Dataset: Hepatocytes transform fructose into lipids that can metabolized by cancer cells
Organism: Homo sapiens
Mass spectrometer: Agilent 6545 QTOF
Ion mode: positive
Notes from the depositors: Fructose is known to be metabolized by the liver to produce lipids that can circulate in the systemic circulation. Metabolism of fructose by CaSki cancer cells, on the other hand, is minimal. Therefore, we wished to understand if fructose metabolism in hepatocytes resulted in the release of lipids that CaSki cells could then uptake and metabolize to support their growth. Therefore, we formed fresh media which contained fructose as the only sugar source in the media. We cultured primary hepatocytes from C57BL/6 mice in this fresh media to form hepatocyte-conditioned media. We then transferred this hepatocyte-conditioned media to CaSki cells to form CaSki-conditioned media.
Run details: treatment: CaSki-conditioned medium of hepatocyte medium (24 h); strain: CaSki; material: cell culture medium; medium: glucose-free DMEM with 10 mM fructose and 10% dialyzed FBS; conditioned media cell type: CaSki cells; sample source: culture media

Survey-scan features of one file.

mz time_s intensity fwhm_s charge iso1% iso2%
673.5 1044 5.1e2 7 - - -
760.6 1044 4.8e2 12 - - -
286.9 1045 3.3e2 11 - - -
284.3 1045 3.3e2 3 - - -
687.6 1045 3.2e2 4 - - -
836.7 1046 3.7e2 6 - - -
704.5 1047 3.6e2 12 - - -
792.6 1047 3.1e2 7 - - -
892.5 1050 3.7e2 18 - - -
810.6 1052 2.7e2 6 - - -
520.4 1053 3.6e2 8 - - -
660.5 1053 4.0e2 110 - - -
286.9 1053 3.3e2 7 - - -
515.4 1054 3.1e2 3 - - -
440.4 1060 2.9e2 4 - - -
936.6 1061 2.7e2 5 - - -
616.5 1062 4.5e2 43 - - -
288.9 1063 4.8e2 46 - - -
792.6 1064 2.5e2 4 - - -
199.0 1065 4.0e2 36 - - -
202.9 1065 4.5e2 9 - - -
892.5 1065 4.0e2 20 - - -
660.5 1067 3.6e2 13 - - -
216.9 1067 2.9e2 3 - - -
908.6 1070 2.9e2 4 - - -
284.3 1072 3.5e2 13 - - -
748.5 1072 4.1e2 20 - - -
704.5 1072 3.9e2 10 - - -
286.9 1072 3.0e2 5 - - -
936.6 1073 2.8e2 5 - - -
304.3 1077 3.4e2 5 - - -
766.5 1078 3.3e2 4 - - -
660.5 1078 3.2e2 4 - - -
284.3 1079 2.6e2 3 - - -
786.6 1080 3.8e2 3 - - -
286.9 1080 2.6e2 5 - - -
601.4 1082 3.8e2 5 - - -
586.5 1082 3.7e2 5 - - -
484.4 1083 4.6e2 32 - - -
761.6 1086 3.5e2 4 - - -
